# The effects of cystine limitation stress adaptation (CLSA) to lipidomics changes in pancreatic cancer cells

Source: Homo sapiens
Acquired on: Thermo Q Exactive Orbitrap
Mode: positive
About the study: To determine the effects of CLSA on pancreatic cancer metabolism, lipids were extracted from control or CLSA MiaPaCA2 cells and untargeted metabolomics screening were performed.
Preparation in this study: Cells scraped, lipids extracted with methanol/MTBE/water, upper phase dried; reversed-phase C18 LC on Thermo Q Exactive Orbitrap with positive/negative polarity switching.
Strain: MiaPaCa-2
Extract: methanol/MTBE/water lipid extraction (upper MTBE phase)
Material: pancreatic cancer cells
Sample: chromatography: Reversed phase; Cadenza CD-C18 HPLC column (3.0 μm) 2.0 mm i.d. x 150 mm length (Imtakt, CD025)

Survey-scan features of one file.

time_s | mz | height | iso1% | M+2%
445 | 373.278 | 3.8e5 | - | -
445 | 291.200 | 3.5e5 | - | -
448 | 302.196 | 1.6e6 | 19 | -
448 | 182.985 | 1.1e6 | - | -
448 | 409.227 | 5.0e5 | - | -
448 | 284.295 | 4.9e5 | - | -
448 | 349.205 | 4.2e5 | - | -
448 | 548.307 | 4.0e5 | - | -
448 | 472.291 | 3.7e5 | - | -
448 | 227.248 | 3.7e5 | - | -
448 | 538.322 | 3.6e5 | - | -
450 | 339.141 | 6.3e5 | - | -
450 | 546.364 | 4.6e5 | - | -
450 | 348.311 | 4.0e5 | - | -
450 | 383.168 | 3.5e5 | - | -
450 | 400.233 | 3.5e5 | - | -
453 | 436.355 | 3.4e6 | 23 | -
453 | 305.179 | 4.7e5 | - | -
453 | 430.244 | 4.1e5 | - | -
453 | 270.206 | 4.0e5 | - | -
453 | 442.317 | 3.8e5 | - | -
455 | 327.141 | 4.8e5 | - | -
455 | 186.113 | 4.6e5 | - | -
455 | 566.318 | 3.4e5 | - | -
457 | 504.353 | 9.2e5 | - | -
457 | 323.190 | 6.5e5 | - | -
457 | 258.170 | 4.0e5 | - | -
457 | 291.163 | 4.0e5 | - | -
457 | 195.123 | 3.6e5 | - | -
460 | 464.323 | 1.6e6 | - | -
460 | 438.234 | 4.8e5 | - | -
460 | 444.332 | 4.6e5 | - | -
460 | 231.123 | 4.1e5 | - | -
460 | 428.264 | 3.3e5 | - | -
462 | 364.233 | 2.4e6 | 26 | -
462 | 358.259 | 1.8e6 | - | -
462 | 405.268 | 9.0e5 | - | -
462 | 328.212 | 8.5e5 | - | -
462 | 357.300 | 7.7e5 | - | -
462 | 516.353 | 5.4e5 | - | -
462 | 400.379 | 5.3e5 | - | -
462 | 211.133 | 5.1e5 | - | -
462 | 338.217 | 5.1e5 | - | -
462 | 379.282 | 4.4e5 | - | -
462 | 474.270 | 4.3e5 | - | -
462 | 375.330 | 4.3e5 | - | -
462 | 574.359 | 3.6e5 | - | -
462 | 291.200 | 3.6e5 | - | -
462 | 156.175 | 3.5e5 | - | -
462 | 514.338 | 3.5e5 | - | -
465 | 436.291 | 1.4e6 | - | -
465 | 494.296 | 1.3e6 | - | -
465 | 410.239 | 8.2e5 | - | -
465 | 506.296 | 6.3e5 | - | -
465 | 478.338 | 5.4e5 | - | -
465 | 516.317 | 5.2e5 | - | -
465 | 446.239 | 3.7e5 | - | -
465 | 341.157 | 3.6e5 | - | -
465 | 303.236 | 3.3e5 | - | -
467 | 446.311 | 2.9e6 | - | -
467 | 446.275 | 1.1e6 | - | -
467 | 550.387 | 1.0e6 | - | -
467 | 328.248 | 8.3e5 | - | -
467 | 171.102 | 8.0e5 | - | -
467 | 346.186 | 6.5e5 | - | -
467 | 450.234 | 5.3e5 | - | -
467 | 394.207 | 5.0e5 | - | -
467 | 510.328 | 4.9e5 | - | -
467 | 507.337 | 4.0e5 | - | -
467 | 193.144 | 3.7e5 | - | -
467 | 530.333 | 3.5e5 | - | -
467 | 500.322 | 3.4e5 | - | -
467 | 206.139 | 3.3e5 | - | -
467 | 432.332 | 3.3e5 | - | -
470 | 405.245 | 4.5e6 | - | -
470 | 298.347 | 9.1e5 | - | -
470 | 430.280 | 8.1e5 | - | -
470 | 393.268 | 7.2e5 | - | -
470 | 452.286 | 6.9e5 | - | -
470 | 502.338 | 6.8e5 | - | -
470 | 578.390 | 5.5e5 | - | -
470 | 472.327 | 4.4e5 | - | -
470 | 197.117 | 4.1e5 | - | -
470 | 332.280 | 4.1e5 | - | -
470 | 518.297 | 3.2e5 | - | -
472 | 356.243 | 1.1e6 | - | -
472 | 284.331 | 8.9e5 | - | -
472 | 332.170 | 7.4e5 | - | -
472 | 548.343 | 6.4e5 | - | -
472 | 534.364 | 6.3e5 | - | -
472 | 590.390 | 3.6e5 | - | -
472 | 225.112 | 3.5e5 | - | -
472 | 387.257 | 3.5e5 | - | -
474 | 306.155 | 5.8e5 | - | -
474 | 622.379 | 3.4e5 | - | -
474 | 283.154 | 3.3e5 | - | -
474 | 546.328 | 3.3e5 | - | -
476 | 450.270 | 1.2e6 | - | -
476 | 466.265 | 8.0e5 | - | -
476 | 289.165 | 7.6e5 | - | -
476 | 576.375 | 5.8e5 | - | -
476 | 338.181 | 5.0e5 | - | -
478 | 276.181 | 1.0e6 | - | -
478 | 430.317 | 8.5e5 | - | -
478 | 464.249 | 5.8e5 | - | -
478 | 324.202 | 5.2e5 | - | -
478 | 413.178 | 4.8e5 | - | -
478 | 295.115 | 4.8e5 | - | -
478 | 270.279 | 4.7e5 | - | -
478 | 502.301 | 4.3e5 | - | -
478 | 578.354 | 4.3e5 | - | -
478 | 504.281 | 4.2e5 | - | -
478 | 317.215 | 3.8e5 | - | -
480 | 348.311 | 4.0e6 | 19 | -
480 | 404.264 | 3.6e6 | - | -
480 | 390.285 | 3.2e6 | - | -
480 | 420.259 | 3.1e6 | - | -
480 | 434.275 | 2.7e6 | - | -
480 | 420.296 | 2.2e6 | - | -
480 | 320.207 | 2.1e6 | - | -
480 | 353.266 | 1.5e6 | 28 | -
480 | 460.291 | 1.2e6 | 29 | -
480 | 506.333 | 1.2e6 | - | -
480 | 364.197 | 1.1e6 | - | -
480 | 460.327 | 1.0e6 | 31 | -
480 | 331.284 | 1.0e6 | - | -
480 | 372.238 | 8.9e5 | - | -
480 | 504.317 | 8.3e5 | - | -
480 | 434.239 | 8.1e5 | - | -
480 | 344.207 | 8.0e5 | - | -
480 | 366.249 | 7.7e5 | - | -
480 | 448.327 | 7.5e5 | - | -
480 | 454.265 | 5.7e5 | - | -
480 | 594.385 | 5.7e5 | - | -
480 | 334.259 | 5.2e5 | - | -
480 | 564.338 | 5.0e5 | - | -
480 | 397.184 | 4.6e5 | - | -
480 | 508.276 | 4.4e5 | - | -
480 | 304.300 | 4.4e5 | - | -
480 | 496.312 | 4.0e5 | - | -
480 | 574.487 | 3.4e5 | - | -
480 | 262.129 | 3.4e5 | - | -
483 | 376.233 | 3.5e6 | - | -
483 | 332.207 | 2.2e6 | 17 | -
483 | 182.985 | 2.2e6 | - | -
483 | 348.274 | 8.7e5 | - | -
483 | 330.191 | 7.3e5 | - | -
483 | 302.160 | 6.9e5 | - | -
483 | 473.366 | 6.4e5 | - | -
483 | 386.327 | 5.8e5 | - | -
483 | 520.312 | 5.5e5 | - | -
483 | 318.264 | 5.3e5 | - | -
483 | 292.212 | 4.5e5 | - | -
483 | 385.183 | 4.5e5 | - | -
483 | 283.115 | 4.4e5 | - | -
483 | 458.275 | 3.9e5 | - | -
483 | 488.286 | 3.6e5 | - | -
483 | 202.144 | 3.6e5 | - | -
483 | 243.123 | 3.4e5 | - | -
483 | 408.309 | 3.3e5 | - | -
483 | 580.333 | 3.3e5 | - | -
486 | 228.196 | 1.3e6 | - | -
486 | 184.986 | 9.1e5 | - | -
486 | 445.400 | 9.1e5 | - | -
486 | 473.432 | 8.6e5 | - | -
486 | 459.416 | 7.8e5 | - | -
486 | 362.181 | 4.7e5 | - | -
486 | 471.220 | 3.8e5 | - | -
486 | 532.312 | 3.7e5 | - | -
489 | 487.447 | 2.2e6 | 38 | -
489 | 592.369 | 5.1e5 | - | -
489 | 536.307 | 4.1e5 | - | -
489 | 441.210 | 3.7e5 | - | -
489 | 170.089 | 3.6e5 | - | -
489 | 383.168 | 3.2e5 | - | -
491 | 276.144 | 7.9e5 | - | -
491 | 433.299 | 7.2e5 | - | -
491 | 550.323 | 7.1e5 | - | -
491 | 226.180 | 5.7e5 | - | -
491 | 465.325 | 5.2e5 | - | -
491 | 320.316 | 3.7e5 | - | -
491 | 269.099 | 3.6e5 | - | -
491 | 209.154 | 3.4e5 | - | -
493 | 347.262 | 5.7e5 | - | -
493 | 422.311 | 4.6e5 | - | -
493 | 292.139 | 4.5e5 | - | -
493 | 185.117 | 3.3e5 | - | -
495 | 482.260 | 6.8e5 | - | -
495 | 291.163 | 4.4e5 | - | -
495 | 486.343 | 3.5e5 | - | -
495 | 314.342 | 3.4e5 | - | -
498 | 379.282 | 9.0e5 | - | -
498 | 357.300 | 7.3e5 | - | -
498 | 377.237 | 7.0e5 | - | -
498 | 169.170 | 3.4e5 | - | -
500 | 374.327 | 4.6e6 | 28 | -
500 | 482.324 | 3.6e6 | 31 | -
500 | 458.420 | 5.3e5 | - | -
500 | 392.301 | 4.6e5 | - | -
503 | 361.242 | 6.6e5 | - | -
503 | 294.192 | 5.1e5 | - | -
503 | 299.149 | 4.3e5 | - | -
503 | 546.364 | 4.0e5 | - | -
504 | 255.159 | 6.9e5 | - | -
506 | 444.296 | 9.4e5 | - | -
506 | 314.269 | 4.6e5 | - | -
508 | 538.322 | 3.8e5 | - | -
508 | 490.265 | 3.7e5 | - | -
511 | 478.265 | 5.3e5 | - | -
511 | 229.107 | 3.6e5 | - | -
513 | 320.243 | 5.2e5 | - | -
513 | 239.128 | 4.2e5 | - | -
515 | 419.284 | 1.4e6 | - | -
515 | 449.294 | 8.4e5 | - | -
515 | 337.205 | 4.2e5 | - | -
515 | 442.280 | 3.7e5 | - | -
515 | 574.359 | 3.3e5 | - | -
515 | 199.097 | 3.2e5 | - | -
517 | 462.342 | 3.6e5 | - | -
517 | 213.149 | 3.5e5 | - | -
517 | 243.123 | 3.2e5 | - | -
519 | 144.175 | 4.3e6 | - | -
519 | 227.128 | 6.6e5 | - | -
519 | 234.170 | 3.8e5 | - | -
521 | 438.270 | 1.1e6 | - | -
521 | 218.139 | 7.1e5 | - | -
521 | 532.312 | 3.3e5 | - | -
523 | 182.985 | 7.6e5 | - | -
523 | 462.270 | 7.5e5 | - | -
523 | 352.233 | 3.5e5 | - | -
526 | 295.210 | 9.5e5 | - | -
526 | 213.112 | 6.1e5 | - | -
526 | 442.317 | 4.1e5 | - | -
526 | 384.384 | 4.1e5 | - | -
526 | 442.389 | 4.0e5 | - | -
527 | 158.154 | 4.0e5 | - | -
527 | 604.369 | 3.3e5 | - | -
529 | 168.138 | 3.5e5 | - | -
531 | 253.143 | 3.3e5 | - | -
534 | 195.138 | 4.2e5 | - | -
536 | 276.217 | 8.8e5 | - | -
536 | 418.317 | 3.3e5 | - | -
538 | 187.097 | 5.3e5 | - | -
538 | 442.317 | 3.3e5 | - | -
540 | 144.175 | 4.9e6 | - | -
540 | 351.257 | 4.8e5 | - | -
540 | 216.160 | 4.5e5 | - | -
540 | 174.113 | 3.8e5 | - | -
540 | 326.305 | 3.3e5 | - | -
543 | 508.377 | 5.8e6 | 31 | 6
543 | 418.244 | 1.0e6 | - | -
543 | 370.259 | 9.1e5 | - | -
543 | 518.333 | 8.8e5 | 16 | -
543 | 255.123 | 4.5e5 | - | -
543 | 394.280 | 4.0e5 | - | -
543 | 229.144 | 3.7e5 | - | -
545 | 288.217 | 2.4e6 | - | -
547 | 487.447 | 2.3e6 | 30 | -
547 | 244.191 | 1.3e6 | - | -
547 | 473.431 | 1.1e6 | - | -
547 | 459.415 | 8.0e5 | - | -
547 | 342.264 | 5.7e5 | - | -
547 | 185.173 | 3.3e5 | - | -
547 | 168.175 | 3.3e5 | - | -
549 | 228.196 | 1.5e6 | - | -
549 | 445.400 | 1.1e6 | 29 | -
549 | 386.326 | 6.7e5 | - | -
549 | 196.170 | 3.5e5 | - | -
549 | 188.228 | 3.3e5 | - | -
549 | 400.342 | 3.3e5 | - | -
553 | 226.180 | 4.3e5 | - | -
553 | 305.179 | 3.5e5 | - | -
553 | 356.316 | 3.2e5 | - | -
553 | 574.359 | 3.2e5 | - | -
555 | 568.332 | 3.4e5 | - | -
557 | 289.184 | 3.5e5 | - | -
557 | 437.294 | 3.5e5 | - | -
557 | 402.358 | 3.3e5 | - | -
561 | 340.248 | 3.7e5 | - | -
561 | 381.231 | 3.5e5 | - | -
561 | 401.273 | 3.5e5 | - | -
561 | 283.154 | 3.4e5 | - | -
561 | 182.190 | 3.3e5 | - | -
561 | 242.284 | 3.3e5 | - | -
563 | 300.217 | 7.0e5 | - | -
563 | 454.265 | 3.9e5 | - | -
563 | 303.236 | 3.5e5 | - | -
565 | 144.175 | 4.9e6 | - | -
565 | 972.472 | 7.7e5 | 40 | -
565 | 272.222 | 7.3e5 | - | -
567 | 435.279 | 6.9e5 | - | -
567 | 152.107 | 4.6e5 | - | -
567 | 155.107 | 4.4e5 | - | -
567 | 307.194 | 4.3e5 | - | -
567 | 165.091 | 4.2e5 | - | -
567 | 958.456 | 3.7e5 | 84 | -
570 | 902.394 | 4.1e6 | 59 | 20
570 | 377.272 | 6.5e5 | - | -
570 | 223.097 | 3.7e5 | - | -
570 | 546.327 | 3.6e5 | - | -
570 | 418.317 | 3.6e5 | - | -
570 | 373.278 | 3.5e5 | - | -
570 | 516.317 | 3.4e5 | - | -
570 | 209.117 | 3.3e5 | - | -
573 | 986.488 | 1.6e6 | 65 | 26
573 | 885.365 | 7.5e5 | 58 | -
573 | 288.144 | 4.0e5 | - | -
573 | 192.123 | 3.3e5 | - | -
574 | 314.233 | 7.9e5 | - | -
574 | 944.441 | 5.8e5 | 57 | -
574 | 159.194 | 5.0e5 | - | -
574 | 275.205 | 3.4e5 | - | -
577 | 178.159 | 3.8e5 | - | -
577 | 478.389 | 3.8e5 | - | -
577 | 270.206 | 3.7e5 | - | -
577 | 372.347 | 3.5e5 | - | -
579 | 144.175 | 5.0e6 | - | -
579 | 298.310 | 5.2e5 | - | -
579 | 291.200 | 3.5e5 | - | -
584 | 510.392 | 1.8e6 | 31 | -
584 | 428.301 | 4.4e5 | - | -
584 | 286.238 | 3.8e5 | - | -
587 | 319.195 | 8.0e5 | - | -
587 | 490.389 | 6.4e5 | - | -
587 | 230.139 | 5.0e5 | - | -
587 | 473.366 | 3.6e5 | - | -
587 | 229.143 | 3.4e5 | - | -
587 | 170.089 | 3.4e5 | - | -
590 | 316.212 | 1.6e6 | - | -
590 | 389.272 | 7.2e5 | - | -
590 | 414.285 | 6.4e5 | - | -
592 | 466.329 | 2.4e6 | 31 | -
592 | 156.175 | 4.6e5 | - | -
596 | 517.367 | 4.5e5 | - | -
596 | 262.201 | 3.8e5 | - | -
596 | 158.154 | 3.2e5 | - | -
598 | 240.232 | 5.1e5 | - | -
598 | 518.369 | 4.5e5 | - | -
601 | 543.383 | 6.7e5 | - | -
601 | 644.503 | 4.1e5 | - | -
601 | 578.353 | 3.8e5 | - | -
601 | 358.186 | 3.3e5 | - | -
604 | 144.175 | 5.5e6 | - | -
604 | 290.233 | 5.3e5 | - | -
606 | 360.238 | 2.9e6 | - | -
606 | 184.986 | 1.8e6 | - | -
606 | 360.202 | 1.2e6 | - | -
606 | 416.301 | 1.1e6 | - | -
606 | 432.259 | 9.9e5 | - | -
606 | 167.013 | 9.6e5 | - | -
606 | 320.170 | 9.4e5 | - | -
606 | 458.311 | 7.0e5 | - | -
606 | 329.005 | 6.0e5 | - | -
606 | 379.252 | 5.6e5 | - | -
606 | 291.163 | 5.2e5 | - | -
606 | 414.249 | 4.7e5 | - | -
606 | 242.284 | 4.5e5 | - | -
606 | 186.044 | 4.3e5 | - | -
606 | 262.128 | 4.1e5 | - | -
606 | 486.306 | 3.9e5 | - | -
606 | 461.330 | 3.7e5 | - | -
606 | 458.275 | 3.7e5 | - | -
606 | 348.165 | 3.6e5 | - | -
606 | 349.205 | 3.4e5 | - | -
606 | 235.169 | 3.4e5 | - | -
606 | 143.154 | 3.2e5 | - | -
609 | 264.144 | 6.7e5 | - | -
609 | 202.180 | 5.3e5 | - | -
612 | 142.123 | 8.2e5 | - | -
614 | 343.368 | 2.1e6 | 25 | -
614 | 468.345 | 1.9e6 | 35 | -
614 | 357.384 | 1.5e6 | - | -
614 | 400.306 | 3.5e5 | - | -
616 | 371.400 | 4.8e6 | 18 | -
616 | 314.196 | 7.2e5 | - | -
616 | 256.154 | 5.7e5 | - | -
616 | 320.243 | 4.5e5 | - | -
616 | 316.285 | 4.3e5 | - | -
616 | 220.118 | 4.0e5 | - | -
616 | 428.264 | 3.8e5 | - | -
616 | 522.364 | 3.5e5 | - | -
616 | 283.154 | 3.3e5 | - | -
616 | 481.320 | 3.2e5 | - | -
618 | 317.251 | 3.5e5 | - | -
621 | 330.228 | 2.0e6 | - | -
621 | 508.349 | 1.2e6 | - | -
621 | 226.216 | 8.0e5 | - | -
621 | 258.206 | 5.2e5 | - | -
621 | 521.352 | 5.1e5 | - | -
621 | 154.159 | 3.8e5 | - | -
621 | 474.343 | 3.4e5 | - | -
621 | 628.195 | 3.3e5 | - | -
623 | 328.321 | 1.0e6 | - | -
623 | 424.255 | 1.0e6 | - | -
623 | 342.228 | 9.3e5 | - | -
623 | 466.302 | 7.4e5 | 35 | -
623 | 494.333 | 7.0e5 | - | -
623 | 319.231 | 4.4e5 | - | -
623 | 332.279 | 3.7e5 | - | -
625 | 403.289 | 7.8e5 | - | -
